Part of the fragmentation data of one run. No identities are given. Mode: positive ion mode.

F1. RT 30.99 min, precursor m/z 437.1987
m/e;Intensity
437.193;100
357.146;7
304.127;10
303.121;40
264.256;8
259.092;10
254.843;7
230.933;7
229.083;8
212.769;7
209.088;7
181.026;7
165.124;7
86.077;8

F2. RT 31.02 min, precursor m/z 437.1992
m/e;Intensity
361.204;17
308.126;16
303.119;100
264.269;14
259.097;30
237.146;17
207.066;14
186.906;14
184.076;32
153.877;16
150.051;17
143.003;14
133.100;14
120.063;14

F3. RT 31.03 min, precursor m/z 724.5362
m/e;Intensity
459.237;8
437.196;11
364.263;11
362.277;35
361.273;100
287.233;8
279.261;8
261.255;9
204.187;8
203.177;12
201.162;9
157.100;7
123.116;9
121.103;14

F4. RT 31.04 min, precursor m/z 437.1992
m/e;Intensity
437.195;100
419.198;6
304.119;16
303.121;41
302.253;6
278.300;7
264.271;12
259.097;8
220.949;5
195.194;5
136.935;5
131.093;5
113.062;4
108.012;5

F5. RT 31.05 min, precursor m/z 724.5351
m/e;Intensity
437.187;18
365.275;11
364.261;27
362.278;50
361.274;100
279.267;16
269.222;10
267.282;9
203.178;16
184.073;16
171.116;15
164.009;10
123.114;10
109.100;10

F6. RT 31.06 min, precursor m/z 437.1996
m/e;Intensity
437.194;100
321.135;4
304.126;6
303.121;37
289.098;4
264.267;3
260.110;4
259.098;4
229.087;7
209.079;3
177.008;3
176.977;4
169.044;3
131.068;4

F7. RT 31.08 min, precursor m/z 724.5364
m/e;Intensity
583.503;17
437.197;20
365.266;21
364.261;36
362.276;39
361.274;100
279.273;19
269.224;13
266.279;12
203.178;19
187.146;12
184.076;12
164.007;14
133.100;13

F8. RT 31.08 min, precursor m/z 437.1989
m/e;Intensity
437.193;100
344.342;4
304.121;10
303.121;35
283.277;3
282.267;3
265.268;5
264.269;6
259.090;3
229.085;7
184.076;3
169.044;5
153.049;3
130.060;3

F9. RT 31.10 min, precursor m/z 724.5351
m/e;Intensity
437.192;10
364.260;13
362.276;25
361.273;100
339.291;13
279.268;18
269.229;9
266.285;10
211.134;8
203.179;12
145.103;8
120.966;8
119.087;10
109.100;9

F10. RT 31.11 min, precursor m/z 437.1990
m/e;Intensity
437.193;100
365.084;3
304.117;8
303.119;39
266.280;3
264.269;8
259.095;7
258.710;3
231.105;3
221.194;3
191.999;3
189.010;5
175.041;3
169.048;6

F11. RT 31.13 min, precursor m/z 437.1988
m/e;Intensity
437.192;100
304.126;13
303.120;26
260.111;4
259.097;6
244.066;5
229.091;4
193.066;4
175.051;4
173.010;4
157.062;4
128.931;4
125.002;4
110.070;4

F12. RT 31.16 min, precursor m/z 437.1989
m/e;Intensity
437.193;100
394.904;3
304.127;6
303.120;23
268.126;3
259.093;4
195.039;3
174.990;3
169.047;5
163.086;4
135.089;3
124.008;3
90.951;3
55.905;3

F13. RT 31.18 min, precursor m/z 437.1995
m/e;Intensity
437.193;100
378.291;3
304.123;12
303.119;41
264.271;5
259.096;7
254.069;3
231.120;3
229.087;3
184.074;4
169.044;5
153.076;4
130.014;3
124.016;3

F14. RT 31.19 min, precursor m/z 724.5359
m/e;Intensity
437.194;29
362.275;62
361.273;100
279.267;14
266.283;14
219.208;16
184.072;31
151.151;13
147.117;14
125.135;13
121.099;14
119.086;14
109.102;13
107.084;16

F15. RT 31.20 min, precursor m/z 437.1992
m/e;Intensity
437.194;100
331.199;4
308.098;4
305.123;6
304.124;8
303.118;56
279.043;5
264.269;7
259.096;5
220.078;4
186.089;4
185.008;5
169.051;6
140.998;5

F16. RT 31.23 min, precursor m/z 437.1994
m/e;Intensity
437.193;100
303.119;41
296.241;4
259.092;4
239.233;4
229.082;4
221.141;3
197.003;3
173.084;3
158.962;4
131.000;3
111.077;3
104.104;4
98.984;4

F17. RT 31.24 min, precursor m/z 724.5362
m/e;Intensity
437.198;16
364.261;13
362.278;36
361.273;100
279.268;13
269.223;12
266.287;12
184.073;17
164.008;12
149.132;10
129.053;11
120.965;10
119.086;14
107.083;10

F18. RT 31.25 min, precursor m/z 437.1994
m/e;Intensity
437.193;100
305.116;3
304.119;9
303.118;31
264.273;5
259.095;4
229.082;8
207.091;3
184.075;4
167.074;3
155.023;4
146.021;3
144.062;3
119.085;3

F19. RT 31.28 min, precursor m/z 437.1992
m/e;Intensity
437.193;100
369.175;3
362.868;3
321.134;5
305.121;5
304.122;14
303.121;29
281.950;3
264.265;5
259.091;5
240.973;4
231.096;4
169.045;4
146.093;4

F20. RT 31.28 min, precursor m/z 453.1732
m/e;Intensity
314.275;22
313.275;100
311.265;9
259.251;8
257.244;9
253.239;11
239.234;8
198.054;9
191.101;8
173.148;8
159.024;9
137.130;8
123.977;8
109.095;8

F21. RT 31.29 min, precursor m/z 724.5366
m/e;Intensity
437.192;11
364.259;33
362.276;15
361.273;100
339.288;13
279.263;9
213.162;9
203.180;14
184.073;14
164.006;10
135.115;8
121.101;9
119.083;10
107.086;10

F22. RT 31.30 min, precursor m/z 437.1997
m/e;Intensity
377.176;11
306.126;8
304.119;19
303.120;100
281.096;8
259.095;13
229.085;19
184.073;8
179.011;8
169.077;8
158.035;8
133.107;8
119.083;10
109.106;7

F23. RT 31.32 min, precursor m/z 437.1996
m/e;Intensity
437.194;100
382.837;2
304.124;8
303.118;31
259.090;3
251.137;3
240.098;2
231.097;3
229.085;3
221.928;2
207.807;2
168.018;2
166.040;2
138.096;2

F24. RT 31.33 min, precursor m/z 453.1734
m/e;Intensity
383.234;10
314.276;41
313.320;10
313.274;100
282.274;10
257.247;18
239.254;9
207.782;12
199.155;9
173.150;12
151.149;10
137.058;9
123.119;9
118.087;8

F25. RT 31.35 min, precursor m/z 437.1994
m/e;Intensity
437.193;100
435.223;3
407.172;3
304.126;7
303.119;48
264.264;3
260.097;6
259.092;7
229.083;6
194.137;3
185.011;3
122.060;3
120.086;3
95.086;3

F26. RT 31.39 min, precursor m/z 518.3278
m/e;Intensity
518.322;17
460.249;13
459.247;42
337.276;11
335.254;10
314.277;23
313.272;83
239.233;11
185.077;13
184.075;70
164.992;18
146.981;100
104.106;39
95.086;12

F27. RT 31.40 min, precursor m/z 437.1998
m/e;Intensity
437.193;100
421.316;2
389.463;2
373.262;2
365.783;2
337.125;2
304.127;4
303.119;33
260.094;3
259.093;4
231.090;2
225.108;2
184.071;6
169.044;2

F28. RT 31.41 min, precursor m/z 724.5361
m/e;Intensity
459.232;11
437.193;20
364.261;37
362.275;34
361.274;100
280.268;12
279.267;31
203.179;11
184.072;18
164.007;26
129.053;14
117.070;11
97.104;14
97.063;17

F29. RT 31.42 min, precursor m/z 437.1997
m/e;Intensity
437.194;100
337.135;2
304.122;9
303.120;28
274.103;2
259.095;6
247.120;2
229.084;2
203.057;2
175.051;2
169.050;3
146.985;2
135.079;3
134.102;3

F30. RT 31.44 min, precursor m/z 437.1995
m/e;Intensity
437.194;100
304.123;4
303.120;27
260.097;2
259.093;5
212.853;1
185.008;2
184.078;2
169.053;1
167.007;1
165.022;1
133.003;2
124.997;1
119.083;3

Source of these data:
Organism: Homo sapiens
Acquired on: maXis
Study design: Sputum samples from people with cystic fibrosis are compared with samples from non-CF (healthy) individuals by LC-MS/MS on a maXis instrument. The design supports a comparison of disease groups.
Method: maXis instrument, HPLC
Material: sputum
Clinical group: cystic fibrosis
Data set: CF sputum HPLC CF v non-CF maxis
Keywords: Cystic Fibrosis
MassIVE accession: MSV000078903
